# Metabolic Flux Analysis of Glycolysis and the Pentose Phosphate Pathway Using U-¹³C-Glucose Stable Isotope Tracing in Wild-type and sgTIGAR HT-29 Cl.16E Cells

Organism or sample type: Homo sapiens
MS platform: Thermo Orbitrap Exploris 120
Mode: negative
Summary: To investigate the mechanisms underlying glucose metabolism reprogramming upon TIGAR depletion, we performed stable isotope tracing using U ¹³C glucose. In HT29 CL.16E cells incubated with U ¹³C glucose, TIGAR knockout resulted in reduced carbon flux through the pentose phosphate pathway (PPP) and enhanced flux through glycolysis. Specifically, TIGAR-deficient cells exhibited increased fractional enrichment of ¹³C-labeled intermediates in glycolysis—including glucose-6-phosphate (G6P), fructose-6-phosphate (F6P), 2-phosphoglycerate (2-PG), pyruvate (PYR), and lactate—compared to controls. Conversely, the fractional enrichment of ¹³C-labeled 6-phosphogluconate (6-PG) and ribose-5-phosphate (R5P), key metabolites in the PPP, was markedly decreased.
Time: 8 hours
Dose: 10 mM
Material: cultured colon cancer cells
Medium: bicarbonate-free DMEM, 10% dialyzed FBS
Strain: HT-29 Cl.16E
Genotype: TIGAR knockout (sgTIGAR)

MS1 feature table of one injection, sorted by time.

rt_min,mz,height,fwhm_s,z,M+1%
5.23,703.0952,1.9e5,2,-,-
5.23,351.0725,1.1e6,2,1,36
5.23,334.0716,1.1e6,2,1,19
5.23,528.0036,5.0e5,21,1,49
5.23,527.0001,4.7e5,25,-,-
5.23,91.0505,3.9e5,10,-,-
5.23,216.9812,3.3e5,2,-,-
5.23,74.0248,2.9e5,10,-,-
5.23,88.0404,2.6e5,9,-,-
5.23,683.1201,2.6e5,4,1,45
5.23,695.0801,2.4e5,4,-,-
5.23,662.1412,2.3e5,4,-,-
5.23,682.1164,2.2e5,4,-,-
5.23,987.1920,2.0e5,3,-,-
5.23,469.0033,2.0e5,14,-,-
5.24,657.1244,1.7e6,3,1,27
5.24,193.0263,1.4e6,1,1,21
5.24,346.0557,9.8e5,2,-,-
5.24,112.0517,5.1e5,39,-,-
5.24,89.0244,3.9e5,8,-,-
5.24,171.0411,2.5e5,3,-,-
5.24,366.0144,2.3e5,5,-,-
5.24,658.1561,2.3e5,3,-,-
5.24,346.0392,2.2e5,3,-,-
5.24,128.0353,1.8e6,3,-,-
5.24,312.0857,1.3e6,3,-,-
5.24,659.1319,1.0e6,4,1,43
5.24,325.9908,8.9e5,3,-,-
5.24,332.0720,8.6e5,4,-,-
5.24,613.1601,6.9e5,2,1,47
5.24,966.2133,4.3e5,2,1,54
5.24,615.1671,3.7e5,2,-,-
5.24,964.2072,3.6e5,3,1,53
5.24,333.0752,3.5e5,4,1,32
5.24,673.0985,3.2e5,3,1,41
5.24,1010.1775,2.4e5,3,-,-
5.24,197.0568,2.2e5,3,-,-
5.24,179.0407,2.1e5,2,-,-
5.24,548.9822,2.0e5,9,-,-
5.24,145.0527,2.0e5,1,-,-
